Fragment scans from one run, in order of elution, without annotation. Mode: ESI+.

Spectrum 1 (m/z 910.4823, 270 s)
(184.0725 0.10) (385.2695 0.03) (503.1768 0.27) (503.1954 0.06) (695.4993 0.83) (696.4889 0.03) (696.5244 0.06) (697.5144 0.05) (704.3780 0.03) (717.4745 0.07) (717.5009 0.05) (725.5131 0.09) (725.5452 0.13) (831.4199 0.24) (876.5454 0.05) (902.4882 0.54) (902.5255 0.13) (910.4815 1.00)

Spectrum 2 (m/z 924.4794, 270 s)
(509.1903 0.04) (596.2258 0.03) (647.4971 0.12) (695.4873 0.01) (697.5043 0.01) (739.5323 0.02) (837.4443 0.28) (841.1489 0.02) (866.5914 0.02) (906.5743 0.01) (906.5970 0.02) (907.5099 0.01) (907.5389 0.02) (924.4750 1.00)

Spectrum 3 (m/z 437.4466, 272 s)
(55.0560 0.04) (83.0875 0.12) (88.1137 0.12) (100.1124 1.00) (149.0230 0.26) (150.0272 0.09) (167.0327 0.04) (256.9612 0.03) (279.1627 0.04) (377.2885 0.05) (391.2724 0.05) (392.2827 0.25) (420.3904 0.07) (437.4467 0.89)

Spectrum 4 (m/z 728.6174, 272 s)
(71.0883 0.03) (149.0231 0.34) (167.0324 0.13) (261.1479 0.05) (279.1595 0.09) (391.2832 1.00) (728.6175 0.12)

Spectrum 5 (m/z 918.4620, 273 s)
(223.9710 0.02) (503.1847 0.40) (733.4594 0.03) (831.4257 0.18) (918.4617 1.00)

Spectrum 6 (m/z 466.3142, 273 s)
(57.0754 0.03) (74.0977 0.07) (88.1159 0.05) (91.0523 0.04) (100.1151 0.04) (119.0870 0.26) (293.1906 0.39) (343.0199 0.03) (371.2359 0.65) (393.3375 0.04) (415.0731 0.03) (419.3203 0.03) (431.2350 0.05) (431.2445 0.12) (449.1081 0.03) (449.4019 0.06) (449.4154 0.15) (466.3116 1.00)

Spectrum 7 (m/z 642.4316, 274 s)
(105.0707 0.09) (119.0843 0.05) (123.1179 0.03) (239.2379 0.24) (367.2807 0.04) (385.2955 0.71) (487.3399 0.39) (505.3521 1.00) (625.4080 0.66) (642.4393 0.94)

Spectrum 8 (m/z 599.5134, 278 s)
(59.0637 1.00) (88.1132 0.31) (208.1125 0.05) (209.0792 0.37) (209.1284 0.08) (314.2862 0.11) (404.3388 0.08) (413.2667 0.55) (441.2978 0.21) (503.4546 0.06) (505.4717 0.83) (582.4061 0.10)

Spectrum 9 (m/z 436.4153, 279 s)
(57.0734 0.03) (71.0875 0.05) (113.1330 0.04) (127.1484 0.05) (149.0220 1.00) (167.0338 0.16) (261.1492 0.05) (275.1647 0.07) (279.1604 0.11) (293.1730 0.04) (391.2847 0.80) (401.3729 0.03) (419.3164 0.47) (419.3802 0.12) (436.4144 0.28)

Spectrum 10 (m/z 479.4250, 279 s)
(88.1133 1.00) (89.1167 0.21)

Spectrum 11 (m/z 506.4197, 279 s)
(88.1133 0.95) (116.1436 0.04) (123.1180 0.11) (171.1311 0.03) (366.3438 0.07) (367.3417 0.13) (432.3894 0.07) (433.3872 0.54) (504.8506 0.03) (506.4205 1.00)

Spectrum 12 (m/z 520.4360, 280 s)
(60.0880 0.06) (88.1130 0.12) (100.1148 0.08) (101.1140 0.10) (102.1289 1.00) (130.1625 0.07) (355.0778 0.05) (371.1022 0.16) (414.2794 0.05) (503.2918 0.08) (520.4323 0.87)

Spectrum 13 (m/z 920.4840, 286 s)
(503.1856 0.04) (505.2017 0.48) (833.4410 0.20) (920.4734 1.00)

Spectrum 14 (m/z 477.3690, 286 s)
(59.0630 0.36) (102.1268 0.02) (404.4006 0.01) (477.3709 1.00)

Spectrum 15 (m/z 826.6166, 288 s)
(127.1476 0.05) (149.0237 0.32) (167.0341 0.07) (184.0734 0.07) (261.1500 0.05) (275.1648 0.10) (279.1595 0.12) (391.2834 1.00) (408.3166 0.05) (419.3159 0.87) (436.3425 0.37) (503.4545 0.09) (549.4831 0.05) (641.5229 0.06) (685.4796 0.06) (697.5108 0.15) (808.5682 0.07) (826.6227 0.34)

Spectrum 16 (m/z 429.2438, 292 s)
(59.0641 0.15) (88.1103 0.09) (88.1183 0.17) (89.1119 0.09) (102.1286 0.08) (165.0856 0.09) (346.1575 0.19) (383.3331 1.00) (383.3580 0.46) (411.3591 0.20)

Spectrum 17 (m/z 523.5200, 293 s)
(59.0623 0.05) (86.0964 0.05) (88.1139 0.45) (132.1377 1.00) (133.0913 0.17) (133.1404 0.22) (385.3046 0.31) (436.4107 0.35) (441.2933 0.38) (463.3764 0.09) (487.4539 0.05) (492.7171 0.33) (523.5167 0.71)

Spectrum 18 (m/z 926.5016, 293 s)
(184.0733 0.02) (363.2725 0.01) (505.2017 0.02) (509.1859 0.01) (509.2275 0.02) (536.4766 0.03) (596.2151 0.02) (598.2336 0.04) (649.5179 0.24) (663.3759 0.03) (703.3886 0.01) (703.4297 0.02) (743.4570 0.01) (839.4583 0.24) (909.5237 0.01) (909.5906 0.01) (926.4895 1.00)

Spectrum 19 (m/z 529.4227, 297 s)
(59.0620 0.23) (88.1126 0.15) (123.1136 0.06) (138.0961 0.04) (139.1243 0.13) (529.4184 1.00)

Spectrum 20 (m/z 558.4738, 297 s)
(59.0597 0.09) (88.1143 1.00) (100.1076 0.06) (149.0306 0.06) (151.0949 0.06) (168.0974 0.06) (168.1186 0.08) (168.1505 0.06) (292.2080 0.10) (328.2107 0.08) (372.2311 0.07) (373.2129 0.07) (383.3074 0.09) (391.2833 0.07) (411.3452 0.07) (475.0278 0.10) (523.4464 0.16) (541.4070 0.67)

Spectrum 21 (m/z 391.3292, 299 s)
(71.0873 0.03) (149.0230 1.00) (167.0338 0.13) (279.1599 0.08)

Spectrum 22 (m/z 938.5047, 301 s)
(207.9943 0.02) (241.9777 0.02) (531.2185 0.22) (547.4831 0.03) (548.4725 0.03) (723.5068 0.02) (723.5450 0.08) (745.5219 0.06) (843.4924 0.03) (851.5040 0.03) (851.5351 0.02) (859.4721 0.08) (880.4732 0.02) (880.5435 0.03) (880.5748 0.02) (880.6072 0.02) (930.5234 0.36) (938.5099 1.00)

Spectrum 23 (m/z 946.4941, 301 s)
(503.1878 0.02) (531.2180 0.46) (761.4944 0.02) (859.4594 0.16) (901.3413 0.05) (946.4917 1.00)

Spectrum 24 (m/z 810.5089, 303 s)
(184.0734 0.03) (293.2208 0.02) (311.2345 0.03) (385.2660 0.01) (465.2455 0.02) (623.5023 0.04) (624.5070 0.12) (625.5098 0.39) (669.5417 0.05) (695.4995 0.35) (752.5076 0.02) (793.4739 0.13) (810.5166 1.00)

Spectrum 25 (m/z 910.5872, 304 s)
(723.5312 0.09) (724.5383 0.18) (725.5408 1.00)

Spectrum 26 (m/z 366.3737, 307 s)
(88.0788 0.02) (88.1134 0.13) (201.0446 0.03) (223.1022 0.01) (279.0931 0.24) (279.1788 0.02) (284.2957 0.40) (366.3718 1.00)

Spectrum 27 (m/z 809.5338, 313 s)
(184.0728 0.03) (531.4848 0.04) (623.5046 0.32) (624.5060 1.00) (624.5619 0.06) (650.5214 0.13) (668.4872 0.16) (724.4890 0.06) (724.5601 0.07) (750.4894 0.03) (751.5602 0.05) (791.5524 0.30) (792.4840 0.03) (792.5153 0.04) (792.5510 0.03)

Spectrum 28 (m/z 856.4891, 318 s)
(164.0099 0.01) (184.0737 0.02) (391.2912 0.01) (485.2161 0.01) (505.2248 0.01) (517.4844 0.02) (671.5027 0.03) (693.4950 0.01) (699.5180 0.01) (715.4664 0.21) (733.4821 0.01) (769.4590 0.01) (797.4960 0.01) (813.4458 0.11) (852.5371 0.01) (856.4931 1.00)

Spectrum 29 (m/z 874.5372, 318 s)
(689.6395 0.01) (691.4701 0.18) (815.4579 0.16) (871.7398 0.01) (874.5351 1.00)

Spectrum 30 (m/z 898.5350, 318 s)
(483.2190 0.01) (670.4819 0.01) (693.4868 0.01) (699.5377 0.01) (715.4715 0.10) (810.4967 0.01) (811.4824 0.03) (839.4651 0.11) (863.5046 0.01) (898.5349 1.00)

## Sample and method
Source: Mus musculus
Study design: Lipidomics of plasma, kidney, sciatic nerve and retina from control (db/m) and diabetic (db/db) mice. The study compares diabetic with control animals within each tissue to look at microvascular complications.
Run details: health: control; genotype: db/m; material: retina; enos background: +/+
Title: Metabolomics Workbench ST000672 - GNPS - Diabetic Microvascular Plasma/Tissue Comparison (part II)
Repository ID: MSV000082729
